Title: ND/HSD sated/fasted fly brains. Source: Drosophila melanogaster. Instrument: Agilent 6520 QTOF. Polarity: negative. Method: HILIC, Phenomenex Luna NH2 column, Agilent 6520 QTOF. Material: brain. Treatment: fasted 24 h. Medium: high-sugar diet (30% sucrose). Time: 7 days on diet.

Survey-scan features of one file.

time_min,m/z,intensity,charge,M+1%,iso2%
0.71,210.925,2.9e3,-,-,-
0.73,176.045,2.2e3,-,-,-
0.84,396.864,2.5e3,-,-,-
1.58,623.572,3.7e4,1,59,20
1.58,651.605,2.8e4,1,51,13
1.58,637.586,3.6e3,1,54,-
1.59,595.541,1.2e4,-,-,-
1.59,609.557,2.6e3,-,-,-
1.61,596.537,7.4e3,-,-,-
1.61,679.317,5.6e3,1,40,-
1.63,564.344,2.6e4,1,42,-
1.63,697.296,1.8e4,1,30,9
1.63,698.415,1.0e4,1,45,14
1.63,431.139,8.1e3,1,20,-
1.63,597.524,3.0e3,-,-,-
1.63,637.305,2.4e3,-,-,-
1.63,598.527,2.3e3,-,-,-
1.63,524.276,2.2e3,1,34,-
1.64,626.562,3.8e3,-,-,-
1.64,714.411,2.8e3,1,53,-
1.64,447.134,2.3e3,1,26,-
1.66,423.327,2.0e4,1,35,-
1.66,727.338,2.6e3,-,-,-
1.68,426.357,3.9e3,-,-,-
1.68,596.333,2.4e3,1,31,-
1.69,205.160,5.5e4,1,16,-
1.69,336.327,1.8e4,1,29,5
1.69,564.543,1.6e4,1,36,16
1.69,563.552,1.4e4,-,-,-
1.69,591.583,8.4e3,1,53,-
1.69,536.511,7.8e3,1,32,20
1.69,535.519,7.5e3,-,-,-
1.69,580.338,7.3e3,-,-,-
1.69,283.269,5.7e3,-,-,-
1.69,242.176,4.1e3,1,18,-
1.69,566.350,2.7e3,-,-,-
1.71,280.264,1.7e5,1,20,-
1.71,600.519,1.8e4,1,61,52
1.71,599.528,1.8e4,-,-,-
1.71,627.559,1.1e4,1,51,42
1.71,282.277,1.1e4,-,-,-
1.71,572.487,9.5e3,-,-,-
1.71,571.496,8.7e3,-,-,-
1.71,574.487,5.3e3,1,34,19
1.71,653.301,4.3e3,1,38,-
1.71,544.453,2.4e3,1,46,59
1.71,366.336,2.4e3,-,-,-
1.73,417.321,5.5e3,1,30,-
1.73,671.266,5.2e3,1,39,41
1.73,415.303,3.2e3,1,39,-
1.73,535.364,2.5e3,1,38,-
1.74,186.113,7.5e3,1,16,-
1.74,413.291,5.1e3,1,30,-
1.74,387.273,4.8e3,-,-,-
1.74,389.282,3.2e3,-,-,-
1.76,844.593,2.5e4,1,50,45
1.76,553.197,3.3e3,1,25,-
1.76,341.250,2.9e3,-,-,-
1.76,411.276,2.6e3,-,-,-
1.76,479.159,2.4e3,1,18,-
1.78,816.572,3.8e4,1,47,93
1.78,842.583,2.9e4,1,50,-
1.78,840.573,1.8e4,1,47,-
1.78,790.554,1.4e4,1,47,67
1.78,820.578,1.4e4,-,-,-
1.78,814.558,1.1e4,1,53,-
1.78,356.280,1.1e4,1,26,8
1.78,354.264,8.5e3,-,-,-
1.78,838.558,2.7e3,-,-,-
1.79,788.543,5.0e3,1,56,-
1.79,357.282,2.2e3,1,40,-
1.81,794.553,3.6e3,1,45,-
1.81,578.346,2.4e3,-,-,-
1.81,764.533,2.3e3,1,50,89
1.83,697.478,2.3e3,-,-,-
1.83,582.345,2.3e3,-,-,-
1.84,821.579,5.4e3,1,46,-
1.84,581.343,2.5e3,-,-,-
1.86,695.312,3.9e4,1,38,-
1.86,742.539,2.7e4,1,44,20
1.86,740.523,2.7e4,1,44,-
1.86,726.544,2.2e4,1,45,-
1.86,714.507,1.9e4,1,47,-
1.86,738.507,1.6e4,1,48,-
1.86,716.523,1.2e4,1,45,14
1.86,712.492,8.3e3,1,46,-
1.86,736.488,4.0e3,1,43,-
1.86,659.511,3.9e3,1,49,-
1.86,848.604,2.7e3,-,-,-
1.88,728.558,2.0e4,1,42,-
1.99,598.515,2.4e3,-,-,-
2.01,687.543,7.4e3,1,45,27
2.01,625.561,4.4e3,-,-,-
2.03,623.572,1.3e4,-,-,-
2.03,626.556,3.8e3,-,-,-
2.04,59.015,1.7e4,1,4,-
2.04,624.566,1.1e4,-,-,-
2.04,698.419,6.9e3,-,-,-
2.06,651.603,1.1e4,1,51,17
2.06,535.519,6.6e3,-,-,-
